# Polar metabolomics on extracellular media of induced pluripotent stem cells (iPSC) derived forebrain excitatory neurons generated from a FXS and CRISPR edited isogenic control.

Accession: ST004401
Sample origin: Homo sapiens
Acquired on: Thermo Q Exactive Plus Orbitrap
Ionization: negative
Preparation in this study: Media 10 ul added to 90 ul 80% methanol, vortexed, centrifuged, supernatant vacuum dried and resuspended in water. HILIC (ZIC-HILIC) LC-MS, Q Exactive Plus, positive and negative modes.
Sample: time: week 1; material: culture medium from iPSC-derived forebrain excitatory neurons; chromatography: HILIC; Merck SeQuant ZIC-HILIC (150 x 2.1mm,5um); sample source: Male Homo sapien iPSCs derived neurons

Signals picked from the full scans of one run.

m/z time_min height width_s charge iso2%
133.013 8.36 4.0e4 14 - -
475.147 8.36 3.9e4 12 - -
356.150 8.36 3.8e4 15 1 -
481.165 8.36 7.4e4 10 - -
103.002 8.38 1.6e5 14 - -
101.071 8.38 9.2e4 14 - -
459.170 8.38 5.9e4 9 - -
380.088 8.38 4.2e4 7 - -
329.078 8.38 3.7e4 14 - -
152.071 8.38 3.2e4 12 - -
147.067 8.40 1.3e5 7 - -
292.059 8.40 1.1e5 10 1 -
335.095 8.40 9.9e4 14 - -
115.002 8.40 6.9e4 27 - -
319.027 8.40 5.1e4 14 - -
126.002 8.40 4.4e4 14 - -
112.050 8.40 3.4e4 6 - -
278.013 8.40 3.4e4 12 - -
468.170 8.40 3.2e4 13 - -
361.087 8.41 8.7e4 12 - -
370.087 8.41 3.2e4 14 1 -
356.051 8.43 4.5e4 16 - -
168.014 8.43 3.3e4 10 - -
351.060 8.43 3.1e4 14 - -
227.992 8.45 1.5e5 81 1 -
114.018 8.45 1.4e5 17 - -
466.124 8.45 1.4e5 12 - -
129.038 8.45 9.2e4 20 - -
126.018 8.45 4.3e4 27 - -
222.098 8.45 4.2e4 12 - -
113.034 8.48 2.1e5 17 - -
299.097 8.48 1.8e5 12 1 -
146.045 8.48 1.4e5 17 - -
207.036 8.48 7.8e4 17 - -
201.019 8.48 6.4e4 19 - -
76.003 8.48 5.4e4 10 - -
98.035 8.48 3.5e4 6 - -
509.161 8.50 3.8e4 10 1 -
535.152 8.50 7.8e4 11 - -
529.159 8.50 4.6e4 13 - -
267.092 8.50 3.0e4 12 - -
158.035 8.52 6.4e4 10 - -
132.049 8.52 4.4e4 16 - -
201.089 8.52 3.3e4 6 - -
197.082 8.52 3.3e4 12 - -
135.019 8.55 6.7e4 36 - -
170.046 8.55 5.5e4 9 - -
221.104 8.55 3.2e4 13 - -
271.095 8.55 3.1e4 4 - -
94.040 8.55 3.1e4 14 - -
139.006 8.55 3.0e4 9 - -
308.098 8.55 8.9e4 17 - -
212.067 8.57 4.9e4 17 - -
158.126 8.57 3.5e4 20 - -
377.086 8.58 1.8e5 13 1 28
363.091 8.60 1.1e5 12 1 -
74.992 8.60 1.0e5 33 - -
460.168 8.60 8.6e4 12 1 -
295.102 8.60 3.9e4 12 - -
210.019 8.60 3.8e4 13 - -
90.026 8.60 2.9e4 7 - -
229.988 8.60 6.1e4 76 - -
216.036 8.62 6.3e4 15 - -
162.959 8.62 5.9e4 16 - -
112.984 8.62 3.0e4 12 - -
156.942 8.65 4.0e4 19 - -
185.154 8.65 3.2e4 19 - -
122.966 8.65 3.1e4 6 - -
108.032 8.65 3.0e4 13 - -
227.093 8.65 2.9e4 6 - -
134.071 8.67 1.0e5 45 - -
89.013 8.67 1.0e5 26 - -
155.035 8.67 8.1e4 36 - -
213.078 8.67 6.1e4 70 - -
201.089 8.67 5.5e4 6 - -
176.082 8.67 5.4e4 64 - -
265.084 8.67 4.8e4 13 - -
158.054 8.67 4.1e4 19 - -
168.077 8.67 4.0e4 22 - -
217.072 8.67 4.0e4 17 - -
181.051 8.67 4.0e4 6 - -
219.088 8.67 3.9e4 17 - -
197.083 8.67 3.8e4 12 - -
207.088 8.67 3.6e4 14 - -
149.054 8.67 3.6e4 7 - -
187.081 8.67 3.3e4 7 - -
144.019 8.67 3.2e4 16 - -
187.073 8.67 3.2e4 6 - -
266.116 8.67 3.1e4 8 - -
215.068 8.67 3.1e4 12 - -
192.077 8.67 3.0e4 6 - -
160.070 8.67 3.0e4 7 - -
117.055 8.67 3.0e4 13 - -
134.054 8.67 2.9e4 6 - -
258.071 8.69 6.7e4 13 1 -
90.026 8.69 4.4e4 12 - -
345.142 8.70 5.0e4 13 1 -
245.075 8.72 8.2e4 25 - -
272.086 8.72 8.1e4 16 - -
284.099 8.72 7.9e4 15 - -
129.018 8.72 3.8e4 16 - -
103.039 8.72 3.8e4 65 - -
79.029 8.74 5.6e4 20 - -
84.019 8.74 3.3e4 9 - -
137.054 8.74 3.1e4 9 - -
315.025 8.75 8.5e4 17 - -
162.030 8.77 4.7e4 39 - -
317.020 8.77 3.2e4 17 - -
316.022 8.77 3.0e4 12 - -
139.006 8.77 3.0e4 13 - -
180.033 8.77 2.9e4 9 - -
231.048 8.79 1.2e5 14 - -
159.992 8.79 9.5e4 22 - -
144.014 8.79 9.2e4 22 - -
140.045 8.79 6.6e4 23 - -
123.901 8.79 4.4e4 7 - -
235.067 8.79 4.2e4 13 - -
336.090 8.79 4.1e4 10 - -
358.072 8.79 3.4e4 13 - -
358.085 8.79 3.4e4 10 - -
93.044 8.81 1.8e5 35 - -
144.027 8.81 1.8e5 19 - -
217.063 8.81 9.8e4 12 - -
166.009 8.81 5.9e4 17 - -
315.123 8.81 5.1e4 10 - -
253.029 8.81 5.0e4 17 - -
275.024 8.81 4.9e4 14 - -
98.035 8.81 4.2e4 19 - -
293.079 8.81 3.7e4 13 - -
303.069 8.81 3.7e4 19 - -
167.107 8.81 3.4e4 41 - -
285.987 8.81 3.3e4 14 - -
380.067 8.81 3.0e4 10 - -
239.040 8.82 2.1e5 28 - -
72.008 8.84 2.2e5 16 - -
146.045 8.84 1.5e5 13 - -
108.041 8.84 1.2e5 16 - -
282.090 8.84 1.1e5 14 - -
253.042 8.84 1.0e5 12 1 -
106.068 8.84 8.1e4 10 - -
247.025 8.84 7.9e4 12 - -
269.007 8.84 5.9e4 14 - -
105.031 8.84 4.5e4 14 - -
220.084 8.84 3.6e4 10 - -
374.049 8.84 3.5e4 12 - -
213.186 8.84 3.1e4 9 - -
278.001 8.86 1.9e5 19 - -
146.965 8.86 5.5e4 41 - -
115.050 8.86 4.2e4 42 - -
189.041 8.86 3.4e4 26 - -
234.099 8.86 3.1e4 7 - -
238.085 8.86 3.1e4 10 - -
356.099 8.87 7.2e4 12 1 -
231.981 8.87 4.1e4 22 - -
184.062 8.89 1.7e5 36 - -
215.093 8.89 5.4e4 38 - -
154.055 8.89 5.1e4 10 - -
218.068 8.89 5.1e4 17 - -
117.045 8.89 4.6e4 9 - -
149.035 8.89 4.1e4 35 - -
94.003 8.91 1.5e5 22 - -
225.089 8.91 1.4e5 21 - -
136.042 8.91 1.3e5 6 - -
147.029 8.91 1.1e5 10 - -
228.089 8.91 9.8e4 13 - -
135.066 8.91 8.9e4 25 - -
243.100 8.91 8.5e4 6 - -
205.073 8.91 8.4e4 45 - -
230.104 8.91 7.6e4 13 - -
104.024 8.91 7.3e4 9 - -
217.072 8.91 7.0e4 12 - -
137.046 8.91 6.9e4 30 - -
203.057 8.91 6.6e4 33 - -
119.035 8.91 6.5e4 10 - -
212.057 8.91 6.2e4 9 - -
177.041 8.91 6.0e4 45 - -
199.985 8.91 5.8e4 25 - -
115.002 8.91 5.2e4 36 - -
192.051 8.91 4.8e4 52 - -
178.073 8.91 4.7e4 9 - -
218.104 8.91 4.7e4 25 - -
257.116 8.91 4.4e4 9 - -
227.105 8.91 4.3e4 6 - -
219.088 8.91 3.7e4 16 - -
239.068 8.91 3.7e4 9 - -
266.116 8.91 3.6e4 10 - -
226.109 8.91 3.6e4 6 - -
112.050 8.91 3.4e4 15 - -
271.095 8.91 3.3e4 4 - -
162.055 8.91 3.3e4 9 - -
240.100 8.91 3.3e4 6 - -
137.071 8.91 3.3e4 6 - -
197.083 8.91 3.3e4 12 - -
268.095 8.91 3.2e4 6 - -
135.038 8.91 3.2e4 6 - -
309.000 8.91 3.0e4 19 - -
231.100 8.91 3.0e4 10 - -
231.088 8.91 2.9e4 16 - -
184.007 8.94 6.2e4 25 - -
131.081 8.96 5.2e4 15 - -
232.924 8.98 3.6e4 47 - -
158.126 8.98 3.2e4 60 - -
132.029 9.01 9.1e4 15 - -
123.901 9.01 3.0e4 28 - -
74.992 9.03 1.3e5 17 - -
91.049 9.03 4.8e4 12 - -
216.036 9.08 7.6e4 26 - -
282.009 9.08 3.2e4 24 - -
119.035 9.08 3.0e4 10 - -
148.961 9.11 4.5e4 29 - -
210.019 9.11 4.2e4 28 - -
237.090 9.11 3.9e4 10 - -
117.054 9.11 3.2e4 42 - -
78.958 9.13 4.0e4 28 - -
237.871 9.13 3.8e4 14 - -
228.932 9.15 6.2e4 22 - -
122.966 9.15 5.5e4 32 - -
107.037 9.15 4.4e4 12 - -
77.968 9.15 4.3e4 81 - -
194.042 9.15 4.2e4 23 - -
174.954 9.15 3.9e4 28 - -
238.870 9.15 3.3e4 32 - -
187.073 9.15 3.1e4 7 - -
220.083 9.15 3.0e4 6 - -
170.081 9.20 2.9e4 25 - -
74.992 9.23 1.5e5 39 - -
190.017 9.23 8.3e4 26 - -
180.957 9.23 8.1e4 23 - -
90.932 9.23 4.8e4 32 - -
316.065 9.23 4.3e4 12 - -
234.034 9.23 3.6e4 25 - -
139.006 9.23 3.2e4 29 - -
250.012 9.23 3.2e4 28 - -
87.007 9.25 1.3e5 71 - -
194.905 9.27 8.5e4 35 - -
222.915 9.27 5.6e4 22 - -
296.038 9.27 5.6e4 15 - -
232.083 9.27 5.4e4 15 - -
146.046 9.27 3.6e4 9 - -
190.061 9.27 3.6e4 29 - -
147.055 9.27 3.0e4 13 - -
117.018 9.30 1.6e5 16 - -
162.959 9.30 1.2e5 31 - -
156.942 9.30 1.1e5 29 - -
240.871 9.30 4.0e4 35 - -
196.935 9.30 3.8e4 25 - -
206.046 9.30 3.3e4 26 - -
76.990 9.30 3.1e4 31 - -
140.965 9.32 4.9e4 29 - -
262.908 9.32 4.1e4 20 - -
112.984 9.32 3.3e4 32 - -
211.999 9.32 3.2e4 10 - -
188.954 9.32 3.1e4 17 - -
154.946 9.35 1.8e5 32 - -
173.957 9.35 5.2e4 32 - -
143.035 9.37 4.2e4 10 - -
234.872 9.37 3.3e4 21 - -
217.072 9.37 3.2e4 19 - -
201.089 9.37 3.1e4 22 - -
113.043 9.40 3.6e4 23 - -
78.966 9.40 3.4e4 54 - -
392.132 9.40 1.5e5 11 - -
98.035 9.42 4.1e4 15 - -
168.975 9.42 3.9e4 13 - -
174.041 9.42 3.3e4 6 - -
260.999 9.42 3.1e4 12 - -
141.066 9.42 3.0e4 6 - -
278.013 9.44 1.5e5 10 1 -
370.087 9.45 7.9e4 10 1 -
72.992 9.47 2.3e5 9 - -
115.029 9.47 4.8e4 25 - -
118.965 9.47 3.2e4 10 - -
121.059 9.47 3.1e4 7 - -
123.901 9.47 2.9e4 6 - -
406.903 9.47 3.6e4 12 1 12
247.031 9.49 8.3e4 10 - -
321.094 9.49 6.1e4 13 1 -
239.016 9.50 2.1e5 13 1 11
349.039 9.52 5.0e4 20 - -
154.983 9.52 4.9e4 36 - -
256.031 9.52 4.2e4 6 - -
120.011 9.52 3.5e4 15 - -
146.046 9.52 3.4e4 7 - -
197.082 9.52 3.4e4 6 - -
163.039 9.52 3.3e4 16 - -
218.104 9.52 3.2e4 41 - -
131.043 9.52 3.1e4 6 - -
97.003 9.52 3.1e4 6 - -
455.042 9.52 3.5e4 12 1 -
154.995 9.54 9.2e4 36 - -
145.013 9.54 5.6e4 32 - -
193.120 9.54 4.4e4 12 - -
71.012 9.57 2.7e5 10 - -
193.024 9.57 2.4e5 16 - -
193.021 9.57 8.4e4 17 - -
193.019 9.57 5.6e4 7 - -
416.903 9.57 3.1e4 10 - -
297.009 9.59 2.0e5 26 1 2
307.151 9.59 6.9e4 13 - -
92.032 9.59 3.1e4 15 - -
241.084 9.61 7.1e4 10 - -
296.013 9.61 5.8e4 26 - -
95.060 9.61 3.3e4 7 - -
278.116 9.61 3.2e4 4 - -
207.088 9.61 3.0e4 17 - -
268.985 9.61 2.9e4 17 - -
193.043 9.64 2.4e5 16 - -
193.062 9.64 9.6e4 10 - -
835.094 9.64 9.5e4 17 - -
143.035 9.64 7.0e4 6 - -
172.051 9.64 5.5e4 16 - -
217.072 9.64 4.6e4 13 - -
190.062 9.64 3.6e4 9 - -
100.003 9.64 3.3e4 25 - -
117.020 9.66 1.3e5 6 - -
129.018 9.66 1.2e5 23 - -
188.057 9.66 1.1e5 31 - -
94.003 9.66 1.1e5 6 - -
155.035 9.66 9.3e4 10 - -
211.073 9.66 8.6e4 16 - -
243.100 9.66 8.3e4 7 - -
146.054 9.66 8.2e4 22 - -
158.035 9.66 8.1e4 16 - -
200.057 9.66 8.1e4 25 - -
374.987 9.66 7.6e4 26 - -
118.003 9.66 7.3e4 6 - -
132.019 9.66 7.0e4 31 - -
182.046 9.66 6.9e4 15 - -
199.073 9.66 6.6e4 17 - -
185.046 9.66 6.3e4 29 - -
177.041 9.66 6.2e4 9 - -
191.019 9.66 5.9e4 20 - -
170.046 9.66 5.8e4 9 - -
104.024 9.66 5.6e4 9 - -
425.035 9.66 5.6e4 22 - -
176.046 9.66 5.5e4 16 - -
149.035 9.66 5.2e4 26 - -
219.088 9.66 4.5e4 25 - -
231.088 9.66 4.3e4 4 - -
117.045 9.66 4.3e4 23 - -
144.019 9.66 4.2e4 13 - -
201.089 9.66 3.8e4 16 - -
197.057 9.66 3.8e4 6 - -
164.065 9.66 3.4e4 13 - -
78.958 9.66 3.4e4 19 - -
187.081 9.66 3.1e4 23 - -
187.098 9.66 3.1e4 10 - -
189.041 9.66 3.1e4 15 - -
604.093 9.67 2.0e5 20 - -
637.041 9.67 4.9e4 20 - -
75.007 9.69 2.6e5 84 - -
619.068 9.69 2.1e5 20 - -
73.028 9.69 2.0e5 16 - -
87.007 9.69 1.7e5 10 - -
411.065 9.69 1.2e5 27 - -
94.037 9.69 4.0e4 166 - -
211.046 9.69 3.7e4 15 - -
112.050 9.69 3.6e4 9 - -
140.071 9.69 3.3e4 41 - -
90.932 9.69 3.0e4 12 - -
95.013 9.71 1.8e5 23 - -
841.111 9.71 1.4e5 20 - -
429.034 9.71 1.3e5 15 - -
99.007 9.71 1.1e5 26 - -
119.034 9.71 6.0e4 26 - -
83.012 9.71 5.8e4 28 - -
330.095 9.71 4.3e4 10 1 -
411.024 9.72 4.5e4 13 1 -
193.023 9.74 1.5e5 9 - -
292.961 9.74 1.0e5 20 - -
193.123 9.74 6.9e4 6 - -
111.008 9.74 6.5e4 17 - -
638.040 9.74 4.7e4 20 1 -
73.028 9.76 1.9e5 13 - -
87.007 9.76 1.6e5 13 - -
176.027 9.76 1.0e5 25 - -
192.949 9.76 9.7e4 22 - -
103.998 9.76 8.2e4 23 - -
182.996 9.76 7.5e4 12 - -
819.116 9.76 7.1e4 17 - -
193.050 9.76 7.0e4 7 - -
620.072 9.76 4.3e4 19 - -
139.006 9.76 3.9e4 20 - -
200.173 9.76 3.3e4 23 - -
391.050 9.76 3.3e4 22 - -
91.039 9.76 3.2e4 7 - -
450.994 9.76 6.6e4 16 - -
75.007 9.78 2.7e5 36 - -
115.002 9.78 1.7e5 29 - -
225.089 9.78 1.2e5 4 - -
605.090 9.78 1.1e5 19 - -
241.084 9.78 7.2e4 6 - -
143.035 9.78 7.0e4 7 - -
137.046 9.78 6.6e4 33 - -
140.045 9.78 6.5e4 12 - -
182.046 9.78 6.2e4 7 - -
98.035 9.78 6.1e4 20 - -
212.949 9.78 6.0e4 19 - -
79.029 9.78 5.3e4 29 - -
257.116 9.78 5.2e4 6 - -
